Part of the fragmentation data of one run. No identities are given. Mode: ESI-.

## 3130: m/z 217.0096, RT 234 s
43.0205|0.137
59.0118|0.052
89.0224|1.000
93.0333|0.039
111.0196|0.099
115.0229|0.026
156.9811|0.026

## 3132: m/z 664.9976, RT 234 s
152.9945|0.208
187.0390|0.042
246.9900|0.083
304.9487|0.042
397.0616|0.042
401.0531|0.042
417.0178|0.083
437.0195|0.083
437.2722|0.723
452.9927|1.000
454.0251|0.083
474.9710|0.083
475.0017|0.083
524.2921|0.083
532.9307|0.083
591.2703|0.083
607.0536|0.322
607.0847|0.167

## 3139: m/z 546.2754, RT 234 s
78.9593|0.084
111.0196|0.210
152.9962|1.000
153.9972|0.042
155.0085|0.126
171.0043|0.042
190.0314|0.042
262.0095|0.126
280.0223|0.084
348.2831|0.042
356.1202|0.042
459.2466|0.649
460.2469|0.042
460.2650|0.042
546.2738|0.521

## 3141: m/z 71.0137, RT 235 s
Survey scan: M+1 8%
41.0042|1.000

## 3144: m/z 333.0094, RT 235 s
111.0196|1.000
155.0119|0.129

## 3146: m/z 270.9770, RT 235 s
87.0619|0.250
94.9267|0.250
111.0181|0.250
115.0229|0.500
115.0485|0.250
125.0410|0.500
143.0513|0.750
186.0448|0.250
198.9588|0.250
252.9637|1.000
252.9771|0.750
252.9883|0.250

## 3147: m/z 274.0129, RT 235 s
61.9876|1.000
74.0209|0.200
99.0558|0.200
111.0566|0.400
114.0244|0.400
115.0259|0.400
143.0429|0.600
155.0434|0.200
155.0539|0.400
156.0300|0.200
214.0376|0.200
252.9592|0.200

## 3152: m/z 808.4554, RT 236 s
152.9996|0.036
255.2327|0.018
311.1535|0.018
345.1302|0.018
437.2455|0.018
437.2690|0.036
459.2284|0.018
459.2495|0.089
459.2705|0.018
546.2834|0.071
698.7083|0.018
737.3471|0.018
737.3700|0.036
749.3881|0.148
749.4188|0.036
750.3846|0.036
774.4545|0.018
808.4646|1.000

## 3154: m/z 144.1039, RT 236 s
99.9235|1.000

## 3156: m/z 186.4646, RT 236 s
43.0002|0.155
71.0117|0.036
114.0215|0.043
115.0215|1.000

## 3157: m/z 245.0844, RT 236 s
43.0011|0.032
89.0265|0.032
99.9263|0.032
100.9303|0.021
114.0260|0.073
115.0215|1.000
156.9494|0.091
186.0469|0.021
187.0429|0.224

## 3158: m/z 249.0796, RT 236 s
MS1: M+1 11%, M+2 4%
42.9984|0.084
89.0238|0.326
115.0200|1.000
159.0459|0.141
177.0545|0.037
249.0836|0.209

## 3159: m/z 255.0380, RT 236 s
43.0020|0.086
61.9832|0.029
76.9717|0.086
89.0265|0.178
94.9802|0.057
100.9373|0.057
111.0301|0.057
115.0215|0.589
125.9273|0.115
159.0495|0.115
164.9439|0.086
175.0056|0.086
193.0184|0.184
194.0173|0.057
201.8333|0.143
219.0145|1.000
219.8387|0.057
249.0747|0.115

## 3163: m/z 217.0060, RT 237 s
43.0048|0.091
43.0205|0.181
59.0161|1.000
89.0265|0.950
97.9681|0.091
101.0037|0.091
111.0226|0.181
112.9916|0.181
115.0215|0.454
156.9811|0.181

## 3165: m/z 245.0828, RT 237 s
43.0002|0.128
74.0221|0.064
96.0444|0.064
99.9221|0.128
100.9246|0.128
110.0226|0.128
111.0241|0.128
115.0184|1.000
127.9569|0.064
128.9538|0.128
128.9634|0.064
153.0258|0.192
155.0295|0.064
156.9494|0.192
183.0367|0.064
187.0391|0.192
245.0814|0.064

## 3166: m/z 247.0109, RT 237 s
43.0177|0.143
59.0118|0.143
71.0070|0.143
85.0105|0.286
89.0225|1.000
99.0559|0.143
100.9246|0.143
111.0523|0.286
115.0184|0.428
125.9604|0.143
140.9851|0.286
142.9574|0.143
143.0565|0.286
155.0418|0.143
175.0224|0.143
175.0316|0.143
184.9752|0.428
187.0429|0.286

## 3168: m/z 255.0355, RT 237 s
41.9981|0.078
43.0011|0.232
59.0107|0.078
66.0023|0.155
76.9693|0.078
89.0225|0.078
94.9761|0.078
111.0226|0.232
111.0345|0.232
120.9846|0.078
164.9457|0.155
166.8678|0.155
175.0038|0.310
180.0548|0.155
182.8695|0.155
193.0204|0.232
201.8372|0.310
219.0186|1.000

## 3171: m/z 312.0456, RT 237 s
41.9972|0.151
111.0197|0.302
111.0315|0.302
140.0357|0.151
165.0359|0.151
166.0773|0.151
167.0566|0.151
180.0511|1.000
181.0555|0.151
187.0410|0.151
239.9480|0.302

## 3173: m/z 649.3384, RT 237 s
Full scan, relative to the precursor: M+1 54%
152.9928|0.104
333.2758|0.052
459.2438|0.104
459.2649|0.052
469.2711|0.052
546.2871|0.052
649.3306|1.000

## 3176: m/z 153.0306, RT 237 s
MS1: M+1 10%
94.9281|1.000

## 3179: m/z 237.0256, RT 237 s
42.9983|0.667
115.0153|0.333
115.0289|0.333
120.9721|0.333
127.0175|0.333
129.0015|0.333
144.9499|0.333
146.9701|1.000
219.0060|0.333

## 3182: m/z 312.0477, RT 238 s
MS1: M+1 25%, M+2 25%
41.9971|0.080
61.9865|0.080
89.0290|0.161
111.0299|0.241
115.0229|0.241
121.9384|0.080
136.9303|0.080
137.0437|0.080
140.0306|0.080
149.0471|0.161
154.9454|0.161
165.0430|0.080
166.0790|0.161
180.0509|1.000
192.9909|0.080
211.0835|0.161
252.9704|0.161
254.0868|0.161

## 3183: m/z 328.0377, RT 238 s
92.9262|0.096
106.0385|0.096
111.0344|0.096
134.0419|0.096
137.0487|0.096
140.0356|0.191
153.0309|1.000
180.0377|0.096
180.0528|0.191

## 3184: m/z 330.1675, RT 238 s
58.0314|0.250
92.9235|0.250
94.9253|0.250
111.0285|0.500
114.0199|0.250
115.0183|0.250
130.0794|0.250
153.0292|0.250
155.0539|0.250
180.0434|0.250
192.0025|0.500
196.9955|0.250
200.1418|0.250
214.1589|0.500
240.0501|0.250
246.0611|0.250
250.0001|0.250
258.9139|1.000

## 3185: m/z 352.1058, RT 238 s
89.0277|0.085
111.0655|0.043
114.0169|0.043
125.8688|0.043
130.0891|0.085
144.8671|0.043
175.0649|0.043
193.0768|0.170
209.0673|0.043
218.0173|0.043
219.0143|0.043
237.0811|0.043
271.0311|0.043
309.0947|1.000
309.1144|0.628
310.0786|0.043

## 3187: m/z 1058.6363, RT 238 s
152.9961|0.333
309.0971|0.333
423.2472|1.000
423.2646|0.667
1022.6486|0.667
1055.2803|0.333

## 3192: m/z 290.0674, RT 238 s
41.9944|0.115
42.9983|0.115
111.0329|1.000
115.0093|0.115
137.0421|0.346
140.0323|0.115
149.0436|0.346
154.9524|0.231
155.9422|0.115
165.0412|0.346
171.8873|0.115
173.9586|0.115
174.9850|0.115
175.0538|0.115
180.0565|0.783
181.9432|0.115
252.0750|0.115
253.9704|0.231

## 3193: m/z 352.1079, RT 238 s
89.0264|0.097
95.0253|0.048
111.0373|0.097
115.0153|0.048
135.0296|0.048
137.0487|0.048
165.0394|0.048
180.0565|0.097
193.0651|0.194
209.0632|0.048
239.9913|0.048
254.0846|0.048
273.8537|0.048
284.0976|0.048
309.1021|1.000
310.0737|0.048

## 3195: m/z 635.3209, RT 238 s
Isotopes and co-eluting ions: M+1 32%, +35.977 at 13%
153.0013|0.078
212.8408|0.039
241.0089|0.039
309.0848|0.039
315.0570|0.039
319.2761|0.078
433.2265|0.078
433.2499|0.078
455.2472|0.039
635.3169|1.000

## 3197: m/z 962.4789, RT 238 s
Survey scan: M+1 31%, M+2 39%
152.9926|0.106
635.3027|0.212
635.3275|0.212
637.3160|0.317
637.3444|0.582
896.5019|0.106
926.4551|0.317
926.4722|0.423
927.4476|0.106
962.4722|1.000

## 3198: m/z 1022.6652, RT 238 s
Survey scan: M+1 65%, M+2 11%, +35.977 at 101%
221.0611|0.027
566.4135|0.027
637.3301|0.027
908.4563|0.027
926.4551|0.027
926.4808|0.054
926.5449|0.027
962.4025|0.027
962.4504|0.081
962.4940|0.081
963.4751|0.027
1019.4114|0.027
1019.4427|0.027
1022.6576|1.000

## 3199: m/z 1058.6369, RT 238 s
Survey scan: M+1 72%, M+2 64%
962.4548|0.014
963.4620|0.014
1020.6365|0.014
1022.6666|0.309
1023.6419|0.028
1023.6779|0.028
1055.3853|0.014
1058.6333|1.000

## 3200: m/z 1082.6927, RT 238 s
962.4504|0.035
1019.4517|0.035
1021.6378|0.035
1021.6782|0.035
1022.6666|1.000
1023.1519|0.035
1023.6509|0.141
1058.6288|0.625
1059.6028|0.141
1059.6302|0.106

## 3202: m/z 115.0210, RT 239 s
42.9992|1.000
97.9305|1.000

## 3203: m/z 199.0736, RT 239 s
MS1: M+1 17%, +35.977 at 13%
41.9962|0.250
61.9887|0.250
89.0290|0.500
113.0617|0.250
113.0796|0.500
162.8391|1.000
163.8322|0.500
163.8430|0.500
164.8301|0.500

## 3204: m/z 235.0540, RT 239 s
74.0221|1.000
74.0269|1.000
99.0586|0.500
113.0691|1.000

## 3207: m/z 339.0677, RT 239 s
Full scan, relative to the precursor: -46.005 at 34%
59.0161|0.500
111.0285|0.500
138.0490|0.250
149.0471|0.250
155.0417|0.250
159.0352|0.250
177.0562|0.250
180.0547|1.000
221.9499|0.250

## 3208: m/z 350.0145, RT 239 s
92.9262|0.333
237.9950|1.000
239.9848|0.333
269.0292|0.667
271.0288|0.667
308.0975|0.333
314.0253|0.333

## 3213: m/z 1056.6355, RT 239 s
283.2433|0.299
315.0620|0.150
463.2359|0.299
637.3373|0.299
643.3001|1.000
644.2770|0.150
996.6240|0.150
1020.6142|0.299
1020.6636|0.150

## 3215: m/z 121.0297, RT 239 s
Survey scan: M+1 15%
59.0128|1.000
61.0190|0.500
92.0250|1.000
93.0414|0.500
121.0278|0.500

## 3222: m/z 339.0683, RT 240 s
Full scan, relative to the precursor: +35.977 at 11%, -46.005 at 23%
41.9990|0.250
61.9887|0.500
111.0270|0.500
111.0536|0.250
126.9716|0.250
128.0362|0.250
137.0438|0.250
140.0356|0.250
149.0471|0.500
159.0493|0.250
164.8283|0.250
166.0718|0.500
168.0714|0.250
177.0562|0.750
180.0490|1.000
249.0723|0.500

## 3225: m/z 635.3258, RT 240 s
152.9996|0.054
241.0199|0.036
306.2505|0.036
307.2570|0.096
315.0545|0.054
319.2635|0.036
443.2422|0.036
591.2734|0.036
623.3181|1.000
624.3113|0.124
624.3254|0.072
624.3500|0.036
635.3170|0.448

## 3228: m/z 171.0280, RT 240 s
41.0033|0.052
43.0214|0.210
59.0118|0.105
89.0291|1.000

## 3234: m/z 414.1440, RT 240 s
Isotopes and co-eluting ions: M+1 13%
89.0092|0.299
89.0251|0.149
91.0195|1.000
94.9226|0.075
111.0196|0.075
192.0493|0.075
223.0021|0.075
236.0784|0.075
346.1414|0.149
346.1544|0.075
371.1405|0.374

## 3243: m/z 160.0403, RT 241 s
59.0118|1.000
116.9220|1.000

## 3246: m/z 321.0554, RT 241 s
61.9909|0.042
91.0168|0.042
91.0316|0.042
100.0007|0.084
122.0316|0.042
123.0598|0.042
147.0264|0.084
150.0300|0.042
162.0440|0.084
185.0553|0.042
190.0372|0.042
192.0493|1.000
236.0806|0.084

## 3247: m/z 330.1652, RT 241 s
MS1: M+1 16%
41.9953|0.333
72.0110|0.333
74.0221|0.333
115.0154|0.333
130.0843|0.333
151.0644|0.333
192.0493|0.667
192.0629|0.333
200.1439|0.333
214.1528|0.667
236.0762|0.333
247.9781|0.333
249.9980|0.333
257.9292|0.333
258.9276|1.000
300.1486|0.333

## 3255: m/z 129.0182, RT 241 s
92.0237|1.000

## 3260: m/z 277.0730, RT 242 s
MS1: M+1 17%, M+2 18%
41.0024|0.024
41.9981|0.024
42.9993|0.024
71.0117|0.048
83.0143|0.024
85.0079|0.024
85.0248|0.024
89.0224|0.223
114.0245|0.048
115.0214|0.730
143.0060|0.072
157.0321|0.159
186.0430|0.048
187.0429|1.000
199.0461|0.072
214.9926|0.048
217.0579|0.072
277.0698|0.139

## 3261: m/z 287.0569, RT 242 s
43.0011|0.095
89.0224|0.095
97.0274|0.095
115.0214|1.000
118.0475|0.048
127.0461|0.048
129.0192|0.143
157.0286|0.095
171.0392|0.048
187.0467|0.191
227.0999|0.048

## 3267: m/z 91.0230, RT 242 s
43.0094|0.500
43.0177|0.500
45.0285|1.000

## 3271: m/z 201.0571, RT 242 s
41.9990|0.030
42.9993|0.277
43.0177|0.148
44.9946|0.030
59.0107|0.119
71.0105|0.030
73.0269|0.030
84.0043|0.030
87.0095|0.030
89.0264|0.939
115.0199|1.000
163.8377|0.059
164.8356|0.059
165.8329|0.059
201.0594|0.059

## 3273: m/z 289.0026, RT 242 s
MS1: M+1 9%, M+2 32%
41.9990|0.291
74.0233|0.436
84.0429|0.291
89.0211|0.436
100.0063|0.582
115.0139|0.291
123.0504|0.582
127.0904|0.291
153.0623|0.436
154.9455|0.582
154.9560|0.291
174.9870|0.436
180.9364|0.436
185.0611|1.000
192.9969|0.436
207.0285|0.291
207.0406|0.291
252.9571|0.582

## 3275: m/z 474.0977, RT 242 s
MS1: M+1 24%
91.0222|0.600
123.0598|0.400
185.0573|1.000
193.0457|0.200
207.0366|0.600
220.0658|1.000
231.0364|0.200

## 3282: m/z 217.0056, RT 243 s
40.9979|0.029
43.0223|0.115
59.0129|0.714
71.0106|0.058
71.0189|0.058
89.0225|1.000
90.0023|0.029
115.0215|0.086
131.0316|0.029
156.9811|0.086
174.9833|0.029

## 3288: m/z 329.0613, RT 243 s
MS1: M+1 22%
41.9999|0.077
43.0002|0.077
89.0278|0.155
91.0182|0.077
100.0021|0.155
114.0230|0.077
115.0230|1.000
123.0583|0.823
124.0532|0.077
153.0641|0.077
167.0439|0.470
169.0421|0.232
172.0423|0.387
185.0535|0.309
185.0669|0.077
186.9891|0.077
192.0494|0.155
213.0317|0.077

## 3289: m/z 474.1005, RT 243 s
91.0263|0.260
115.0169|0.130
123.0551|0.260
167.0439|0.130
185.0573|1.000
185.0726|0.130
192.0494|0.130
193.0536|0.260
197.0569|0.260
207.0387|0.260
220.0638|0.520
231.0407|0.130
283.0638|0.130
329.0618|0.130
428.1006|0.130
474.1019|0.130

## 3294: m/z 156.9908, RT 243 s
59.0140|1.000

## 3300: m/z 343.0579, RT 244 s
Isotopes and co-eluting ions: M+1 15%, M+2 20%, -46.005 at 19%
74.0234|0.255
89.0291|0.255
100.0007|0.382
123.0583|0.636
151.0282|0.127
167.0475|0.255
171.9354|0.127
185.0554|1.000
185.0745|0.127
197.0589|0.127
207.0427|0.255

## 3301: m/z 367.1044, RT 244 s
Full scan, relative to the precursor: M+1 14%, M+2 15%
44.9946|0.131
45.0003|0.131
59.0172|0.262
71.0106|0.131
89.0251|0.262
113.0244|0.523
115.0215|0.523
157.0269|0.523
169.0366|0.393
185.0497|0.262
185.0612|0.393
187.0429|1.000
197.0529|0.262
205.0459|0.262
277.0605|0.262
277.0746|0.523
307.0750|0.262
367.1075|0.393

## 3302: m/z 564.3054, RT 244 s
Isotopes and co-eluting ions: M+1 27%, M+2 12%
144.0785|0.091
174.0923|0.091
185.0535|0.091
187.0429|0.091
277.0769|0.091
307.1292|0.091
490.2912|0.091
534.2877|1.000
535.2885|0.091
546.2576|0.182
546.2871|0.273
546.3068|0.182
564.3093|0.784

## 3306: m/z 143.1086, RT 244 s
44.9984|1.000
59.0140|0.333

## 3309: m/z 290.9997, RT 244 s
89.0225|0.750
100.0050|0.500
115.0185|0.250
123.0552|0.500
131.0381|0.250
167.0767|0.250
185.0574|1.000
190.0297|0.250
192.9970|0.250
201.0257|0.250
207.0367|0.250

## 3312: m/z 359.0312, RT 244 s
59.0151|0.080
61.9877|0.040
74.0234|0.040
84.0456|0.040
89.0238|0.040
100.0008|0.199
123.0630|0.159
153.0659|0.080
167.0440|0.080
185.0517|1.000
187.1161|0.040
191.0751|0.040
197.0550|0.080
201.0237|0.040
203.0729|0.040

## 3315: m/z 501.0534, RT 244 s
89.0212|0.029
100.0064|0.058
123.0536|0.087
153.0676|0.058
154.0444|0.029
167.0403|0.029
185.0574|1.000
197.0570|0.262
198.0603|0.058
231.0494|0.145
501.0465|0.029

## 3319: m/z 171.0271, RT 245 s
41.0015|0.122
43.0223|0.609
71.0130|0.244
89.0278|1.000

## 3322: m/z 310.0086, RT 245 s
43.0205|0.032
59.0118|0.049
83.0118|0.032
83.0195|0.032
89.0265|1.000
101.0263|0.032
185.0612|0.032
192.0573|0.143

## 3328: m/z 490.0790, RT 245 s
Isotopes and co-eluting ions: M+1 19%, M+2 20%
85.0106|0.500
108.9068|0.500
123.0536|0.500
145.0280|0.500
157.0252|0.500
185.0536|1.000
187.0392|0.500
197.0530|0.500
220.0618|0.500
231.0344|0.500
408.1192|0.500

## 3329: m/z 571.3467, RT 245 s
78.9618|0.098
152.9946|0.496
179.0551|0.049
192.0495|0.049
241.0114|0.498
255.2330|1.000
259.0251|0.049
315.0425|0.346
391.2206|0.196
392.2245|0.049
470.2855|0.049
527.3083|0.147
527.3276|0.098
569.4918|0.049
569.5756|0.049

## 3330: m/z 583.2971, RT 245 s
152.9964|0.176
241.0180|0.070
255.2240|0.105
267.2280|0.035
315.0574|0.070
391.2233|0.035
403.2119|0.035
403.2655|0.035
571.3006|1.000
571.3376|0.069
572.3019|0.070
583.2891|0.413

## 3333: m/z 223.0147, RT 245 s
59.0118|1.000
72.0099|0.500
89.0251|0.500
150.9868|0.500

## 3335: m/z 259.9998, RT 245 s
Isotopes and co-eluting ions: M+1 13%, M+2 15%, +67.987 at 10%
89.0211|1.000
100.0373|0.333

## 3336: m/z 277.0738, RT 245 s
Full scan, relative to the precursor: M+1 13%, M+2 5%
71.0106|0.056
85.0326|0.038
89.0251|0.145
113.0199|0.056
115.0199|1.000
157.0287|0.128
171.0503|0.038
185.0306|0.038
187.0410|0.947
217.0538|0.094
277.0722|0.038

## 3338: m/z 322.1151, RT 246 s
59.0096|0.250
82.0416|0.500
89.0291|0.500
107.0277|0.750
163.0527|0.250
187.0391|0.250
190.0664|1.000
195.0324|0.250

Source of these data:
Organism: Homo sapiens
Acquired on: ABI Sciex 6600 TripleTOF
Preparation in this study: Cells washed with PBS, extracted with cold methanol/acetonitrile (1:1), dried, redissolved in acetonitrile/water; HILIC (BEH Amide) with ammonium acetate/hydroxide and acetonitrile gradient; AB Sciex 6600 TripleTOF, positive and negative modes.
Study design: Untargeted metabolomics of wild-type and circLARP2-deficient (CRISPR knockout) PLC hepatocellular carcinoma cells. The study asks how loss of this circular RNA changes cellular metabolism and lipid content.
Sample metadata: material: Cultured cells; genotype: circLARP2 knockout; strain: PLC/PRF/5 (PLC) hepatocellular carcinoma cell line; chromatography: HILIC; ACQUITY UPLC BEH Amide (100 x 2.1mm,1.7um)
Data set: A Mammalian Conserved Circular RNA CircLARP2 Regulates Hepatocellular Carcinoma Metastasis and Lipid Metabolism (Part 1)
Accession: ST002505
